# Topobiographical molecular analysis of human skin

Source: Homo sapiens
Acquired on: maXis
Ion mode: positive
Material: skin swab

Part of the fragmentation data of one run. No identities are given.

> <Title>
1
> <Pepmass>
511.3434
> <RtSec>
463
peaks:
mz[106.077] = 10; mz[143.111] = 10; mz[183.103] = 15; mz[191.184] = 10; mz[211.177] = 10; mz[217.118] = 18; mz[217.869] = 12; mz[327.231] = 15;
mz[340.237] = 10; mz[347.215] = 18; mz[354.256] = 16; mz[355.259] = 14; mz[381.276] = 15; mz[386.199] = 11; mz[397.262] = 11; mz[453.292] = 22;
mz[454.285] = 11; mz[454.339] = 10; mz[455.310] = 26; mz[456.310] = 11; mz[504.885] = 10; mz[511.339] = 100
//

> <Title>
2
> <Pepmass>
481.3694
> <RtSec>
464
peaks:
mz[111.000] = 4; mz[123.117] = 4; mz[125.133] = 4; mz[135.084] = 5; mz[144.111] = 4; mz[181.082] = 5; mz[190.089] = 5; mz[190.918] = 4;
mz[193.100] = 4; mz[220.926] = 4; mz[225.043] = 4; mz[230.936] = 4; mz[244.253] = 4; mz[257.242] = 4; mz[264.952] = 5; mz[283.174] = 5;
mz[303.967] = 4; mz[313.961] = 5; mz[397.312] = 5; mz[398.322] = 4; mz[479.351] = 6; mz[481.366] = 100
//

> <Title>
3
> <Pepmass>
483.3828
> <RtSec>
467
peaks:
mz[105.999] = 7; mz[106.038] = 7; mz[156.998] = 7; mz[173.003] = 7; mz[200.857] = 6; mz[208.026] = 7; mz[209.031] = 7; mz[225.903] = 7;
mz[227.133] = 6; mz[237.113] = 6; mz[248.250] = 6; mz[257.928] = 7; mz[271.264] = 7; mz[284.175] = 6; mz[285.027] = 7; mz[339.213] = 8;
mz[354.814] = 7; mz[363.160] = 7; mz[399.133] = 7; mz[473.099] = 6; mz[481.366] = 98; mz[483.379] = 100
//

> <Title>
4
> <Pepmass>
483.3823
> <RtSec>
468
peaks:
mz[95.085] = 5; mz[121.098] = 4; mz[143.105] = 5; mz[148.001] = 5; mz[151.110] = 4; mz[163.143] = 4; mz[167.038] = 5; mz[185.014] = 6;
mz[208.887] = 5; mz[220.040] = 5; mz[239.150] = 11; mz[299.202] = 5; mz[314.797] = 5; mz[345.232] = 6; mz[395.138] = 5; mz[396.289] = 5;
mz[402.061] = 5; mz[444.347] = 6; mz[465.810] = 5; mz[480.395] = 7; mz[481.363] = 78; mz[483.376] = 100
//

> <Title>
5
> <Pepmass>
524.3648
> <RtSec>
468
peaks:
mz[95.050] = 12; mz[95.087] = 11; mz[123.124] = 11; mz[125.097] = 16; mz[127.075] = 10; mz[135.118] = 13; mz[136.085] = 11; mz[160.120] = 11;
mz[168.011] = 10; mz[175.148] = 10; mz[209.143] = 10; mz[213.893] = 13; mz[284.936] = 11; mz[289.181] = 14; mz[386.816] = 13; mz[488.373] = 11;
mz[489.351] = 13; mz[509.398] = 10; mz[521.349] = 19; mz[522.351] = 42; mz[522.390] = 12; mz[524.365] = 100
//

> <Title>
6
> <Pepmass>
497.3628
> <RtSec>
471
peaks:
mz[244.178] = 5; mz[285.180] = 5; mz[312.241] = 5; mz[355.261] = 7; mz[356.263] = 5; mz[381.276] = 72; mz[382.280] = 23; mz[383.280] = 6;
mz[395.291] = 26; mz[396.295] = 15; mz[413.300] = 9; mz[423.286] = 9; mz[424.293] = 6; mz[437.303] = 4; mz[439.320] = 32; mz[440.324] = 12;
mz[441.321] = 5; mz[479.353] = 5; mz[480.353] = 4; mz[495.286] = 6; mz[495.364] = 30; mz[497.360] = 100
//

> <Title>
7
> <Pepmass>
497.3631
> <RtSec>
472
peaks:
mz[144.108] = 4; mz[145.105] = 4; mz[217.119] = 5; mz[244.177] = 7; mz[297.221] = 4; mz[312.243] = 4; mz[355.268] = 9; mz[356.268] = 5;
mz[381.277] = 92; mz[382.277] = 29; mz[383.283] = 6; mz[395.292] = 11; mz[396.302] = 6; mz[421.307] = 4; mz[423.287] = 9; mz[424.292] = 6;
mz[438.307] = 9; mz[439.319] = 30; mz[440.324] = 12; mz[495.362] = 11; mz[497.360] = 100
//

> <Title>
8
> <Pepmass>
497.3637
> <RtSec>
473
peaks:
mz[233.150] = 4; mz[244.174] = 4; mz[259.163] = 4; mz[355.261] = 7; mz[380.258] = 4; mz[381.276] = 82; mz[382.280] = 27; mz[383.280] = 6;
mz[395.292] = 14; mz[409.303] = 5; mz[413.300] = 3; mz[422.325] = 3; mz[423.288] = 6; mz[438.306] = 4; mz[439.319] = 49; mz[440.320] = 18;
mz[495.184] = 3; mz[495.348] = 7; mz[497.360] = 100
//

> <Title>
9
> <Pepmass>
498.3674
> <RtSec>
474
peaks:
mz[209.120] = 6; mz[217.113] = 6; mz[240.120] = 6; mz[342.265] = 6; mz[345.214] = 7; mz[355.252] = 11; mz[356.291] = 7; mz[361.243] = 9;
mz[379.262] = 9; mz[381.276] = 100; mz[382.280] = 20; mz[383.293] = 14; mz[395.290] = 12; mz[396.297] = 12; mz[413.300] = 13; mz[423.284] = 24;
mz[438.301] = 10; mz[439.319] = 81; mz[440.319] = 13; mz[441.325] = 8; mz[496.353] = 7; mz[498.363] = 54
//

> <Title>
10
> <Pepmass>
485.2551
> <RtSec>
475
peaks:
mz[101.056] = 6; mz[121.096] = 7; mz[142.941] = 6; mz[211.136] = 6; mz[219.053] = 6; mz[242.963] = 6; mz[250.265] = 7; mz[263.156] = 6;
mz[268.267] = 6; mz[299.151] = 7; mz[361.265] = 6; mz[368.271] = 6; mz[404.964] = 6; mz[425.885] = 6; mz[464.798] = 7; mz[465.355] = 6;
mz[467.416] = 6; mz[482.210] = 6; mz[482.372] = 27; mz[483.378] = 11; mz[485.250] = 100
//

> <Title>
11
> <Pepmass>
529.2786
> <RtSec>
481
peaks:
mz[142.939] = 7; mz[148.117] = 9; mz[165.165] = 8; mz[167.105] = 9; mz[180.112] = 9; mz[249.150] = 10; mz[315.234] = 8; mz[317.257] = 8;
mz[329.238] = 8; mz[397.267] = 8; mz[398.259] = 8; mz[406.374] = 10; mz[411.213] = 7; mz[414.753] = 10; mz[423.205] = 8; mz[425.335] = 10;
mz[435.141] = 9; mz[490.189] = 8; mz[491.146] = 6; mz[527.273] = 5; mz[529.275] = 100
//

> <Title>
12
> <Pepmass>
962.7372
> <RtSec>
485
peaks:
mz[137.102] = 5; mz[173.151] = 13; mz[175.130] = 5; mz[231.183] = 5; mz[232.192] = 6; mz[233.176] = 4; mz[235.909] = 6; mz[349.166] = 5;
mz[411.210] = 4; mz[453.136] = 6; mz[499.294] = 5; mz[511.091] = 5; mz[529.328] = 4; mz[623.323] = 3; mz[662.075] = 5; mz[775.013] = 5;
mz[795.560] = 4; mz[878.525] = 6; mz[922.035] = 14; mz[960.972] = 3; mz[962.735] = 100
//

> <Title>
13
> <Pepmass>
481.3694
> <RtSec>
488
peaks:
mz[117.089] = 7; mz[176.982] = 7; mz[177.093] = 8; mz[195.177] = 9; mz[239.153] = 7; mz[299.061] = 7; mz[306.917] = 7; mz[358.245] = 7;
mz[383.328] = 15; mz[384.334] = 11; mz[401.240] = 7; mz[408.348] = 8; mz[438.307] = 8; mz[445.794] = 7; mz[450.322] = 8; mz[463.410] = 7;
mz[479.232] = 10; mz[479.358] = 18; mz[479.466] = 8; mz[481.364] = 100
//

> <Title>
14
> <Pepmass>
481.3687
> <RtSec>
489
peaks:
mz[99.041] = 6; mz[164.150] = 6; mz[173.155] = 6; mz[175.109] = 6; mz[177.085] = 4; mz[181.041] = 5; mz[197.973] = 5; mz[208.034] = 6;
mz[245.161] = 5; mz[273.176] = 6; mz[281.050] = 6; mz[332.195] = 5; mz[383.330] = 9; mz[384.333] = 10; mz[437.387] = 6; mz[441.359] = 5;
mz[463.407] = 4; mz[479.233] = 7; mz[479.353] = 23; mz[481.362] = 100
//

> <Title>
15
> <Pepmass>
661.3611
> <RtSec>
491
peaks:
mz[141.118] = 7; mz[155.130] = 8; mz[177.109] = 6; mz[239.129] = 6; mz[240.092] = 6; mz[241.110] = 6; mz[283.108] = 10; mz[298.168] = 7;
mz[327.091] = 6; mz[345.073] = 6; mz[377.811] = 7; mz[409.325] = 6; mz[453.350] = 8; mz[497.381] = 7; mz[537.382] = 8; mz[541.410] = 42;
mz[542.414] = 16; mz[577.586] = 6; mz[611.591] = 6; mz[652.478] = 6; mz[659.469] = 9; mz[661.359] = 100
//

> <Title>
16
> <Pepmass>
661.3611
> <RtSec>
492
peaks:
mz[141.114] = 3; mz[142.941] = 4; mz[151.030] = 6; mz[197.079] = 3; mz[239.083] = 3; mz[243.121] = 3; mz[265.111] = 4; mz[288.160] = 3;
mz[338.194] = 3; mz[361.280] = 3; mz[367.340] = 3; mz[383.138] = 3; mz[459.344] = 3; mz[498.193] = 3; mz[541.409] = 17; mz[542.411] = 11;
mz[581.403] = 5; mz[643.620] = 3; mz[652.451] = 3; mz[659.477] = 3; mz[659.795] = 3; mz[661.356] = 100
//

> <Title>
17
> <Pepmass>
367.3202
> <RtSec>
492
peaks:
mz[109.102] = 4; mz[157.100] = 5; mz[165.165] = 4; mz[189.093] = 4; mz[217.190] = 4; mz[285.275] = 4; mz[291.209] = 4; mz[331.196] = 5;
mz[332.264] = 5; mz[341.232] = 4; mz[349.344] = 5; mz[362.294] = 5; mz[364.822] = 5; mz[365.138] = 30; mz[365.303] = 5; mz[365.334] = 5;
mz[367.319] = 100
//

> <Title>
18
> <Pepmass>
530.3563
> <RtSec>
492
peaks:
mz[109.102] = 10; mz[123.042] = 43; mz[141.013] = 9; mz[177.088] = 10; mz[227.093] = 15; mz[245.146] = 17; mz[254.285] = 11; mz[267.160] = 10;
mz[297.218] = 100; mz[298.222] = 21; mz[298.944] = 9; mz[311.233] = 9; mz[313.212] = 15; mz[314.220] = 9; mz[328.225] = 10; mz[339.229] = 20;
mz[353.245] = 13; mz[354.251] = 10; mz[397.272] = 26; mz[411.298] = 11; mz[430.125] = 11; mz[530.351] = 56
//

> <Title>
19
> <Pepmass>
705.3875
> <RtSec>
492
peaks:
mz[102.033] = 6; mz[138.976] = 7; mz[151.032] = 8; mz[163.077] = 7; mz[186.089] = 8; mz[243.119] = 9; mz[265.107] = 7; mz[287.149] = 6;
mz[337.181] = 8; mz[357.312] = 6; mz[362.786] = 7; mz[365.137] = 6; mz[382.255] = 7; mz[383.133] = 6; mz[399.315] = 7; mz[439.311] = 6;
mz[473.206] = 7; mz[585.436] = 10; mz[658.484] = 15; mz[663.482] = 8; mz[681.495] = 9; mz[705.380] = 100
//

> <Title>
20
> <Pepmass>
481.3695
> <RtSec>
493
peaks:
mz[131.974] = 6; mz[141.117] = 8; mz[219.221] = 8; mz[231.099] = 7; mz[252.203] = 8; mz[289.207] = 7; mz[297.084] = 7; mz[326.721] = 6;
mz[384.337] = 8; mz[406.121] = 9; mz[427.371] = 6; mz[435.354] = 8; mz[439.236] = 6; mz[441.300] = 4; mz[461.396] = 6; mz[463.356] = 9;
mz[478.327] = 6; mz[479.289] = 6; mz[479.349] = 16; mz[481.362] = 100
//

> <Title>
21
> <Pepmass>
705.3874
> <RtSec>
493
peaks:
mz[139.008] = 6; mz[221.076] = 5; mz[228.012] = 5; mz[239.086] = 11; mz[243.170] = 5; mz[261.108] = 5; mz[293.248] = 5; mz[317.154] = 5;
mz[327.203] = 5; mz[331.185] = 5; mz[355.192] = 5; mz[361.273] = 5; mz[387.164] = 5; mz[482.398] = 5; mz[482.708] = 7; mz[585.432] = 18;
mz[586.433] = 19; mz[604.428] = 7; mz[605.465] = 8; mz[606.444] = 5; mz[672.510] = 5; mz[705.381] = 100
//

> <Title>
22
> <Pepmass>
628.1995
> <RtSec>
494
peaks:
mz[149.043] = 17; mz[223.063] = 33; mz[224.058] = 14; mz[225.043] = 28; mz[265.015] = 9; mz[266.996] = 14; mz[267.997] = 22; mz[281.051] = 12;
mz[297.078] = 13; mz[299.064] = 20; mz[300.064] = 11; mz[309.276] = 10; mz[355.069] = 38; mz[356.072] = 24; mz[371.101] = 100; mz[372.100] = 31;
mz[373.097] = 22; mz[374.098] = 10; mz[445.123] = 20; mz[446.121] = 9; mz[447.119] = 9; mz[626.482] = 11
//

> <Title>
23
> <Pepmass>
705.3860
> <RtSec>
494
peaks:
mz[142.934] = 6; mz[151.033] = 7; mz[165.127] = 7; mz[240.092] = 10; mz[339.197] = 7; mz[381.291] = 7; mz[422.249] = 7; mz[431.098] = 7;
mz[495.166] = 7; mz[542.417] = 7; mz[568.155] = 8; mz[584.386] = 7; mz[585.431] = 36; mz[586.440] = 14; mz[601.436] = 7; mz[605.458] = 15;
mz[625.432] = 9; mz[670.867] = 7; mz[701.630] = 7; mz[702.178] = 9; mz[703.479] = 10; mz[705.383] = 100
//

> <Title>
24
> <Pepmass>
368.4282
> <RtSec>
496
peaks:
mz[96.955] = 8; mz[111.115] = 7; mz[121.026] = 8; mz[128.070] = 7; mz[138.133] = 7; mz[144.013] = 7; mz[171.000] = 8; mz[221.023] = 7;
mz[261.217] = 8; mz[307.269] = 8; mz[321.153] = 8; mz[333.320] = 7; mz[355.911] = 7; mz[366.142] = 25; mz[366.232] = 9; mz[368.425] = 100
//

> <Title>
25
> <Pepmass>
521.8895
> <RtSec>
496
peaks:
mz[115.112] = 46; mz[173.156] = 72; mz[174.160] = 31; mz[214.153] = 45; mz[259.156] = 94; mz[269.727] = 38; mz[270.223] = 36; mz[298.759] = 33;
mz[327.761] = 36; mz[367.763] = 31; mz[371.801] = 30; mz[395.779] = 33; mz[405.321] = 43; mz[510.891] = 79; mz[511.382] = 83; mz[511.891] = 30;
mz[512.906] = 29; mz[513.375] = 57; mz[513.859] = 44; mz[519.401] = 100; mz[519.907] = 91; mz[521.884] = 94
//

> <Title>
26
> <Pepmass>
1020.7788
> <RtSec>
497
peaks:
mz[115.113] = 8; mz[129.983] = 6; mz[173.149] = 6; mz[297.204] = 8; mz[367.211] = 6; mz[513.349] = 18; mz[515.344] = 6; mz[517.395] = 5;
mz[527.418] = 6; mz[529.349] = 22; mz[530.352] = 17; mz[545.322] = 6; mz[557.401] = 6; mz[697.496] = 7; mz[713.704] = 6; mz[1003.771] = 8;
mz[1017.649] = 6; mz[1018.747] = 4; mz[1020.771] = 100
//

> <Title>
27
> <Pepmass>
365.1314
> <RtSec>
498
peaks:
mz[93.068] = 6; mz[120.085] = 5; mz[138.978] = 6; mz[169.007] = 5; mz[187.148] = 5; mz[212.242] = 6; mz[223.106] = 5; mz[243.098] = 9;
mz[279.110] = 6; mz[285.097] = 6; mz[365.136] = 100
//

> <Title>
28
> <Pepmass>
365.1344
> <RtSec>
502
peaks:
mz[95.087] = 7; mz[129.986] = 6; mz[191.053] = 6; mz[211.221] = 6; mz[305.248] = 4; mz[350.222] = 6; mz[365.139] = 100
//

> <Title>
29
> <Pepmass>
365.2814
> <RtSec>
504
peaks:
mz[116.986] = 54; mz[176.103] = 60; mz[236.939] = 54; mz[241.079] = 54; mz[290.131] = 80; mz[320.359] = 60; mz[339.173] = 51; mz[365.280] = 100
//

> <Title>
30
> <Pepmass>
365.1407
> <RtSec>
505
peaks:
mz[156.177] = 6; mz[181.079] = 8; mz[266.108] = 6; mz[281.046] = 6; mz[314.211] = 5; mz[322.159] = 6; mz[347.281] = 6; mz[353.205] = 6;
mz[365.136] = 100
//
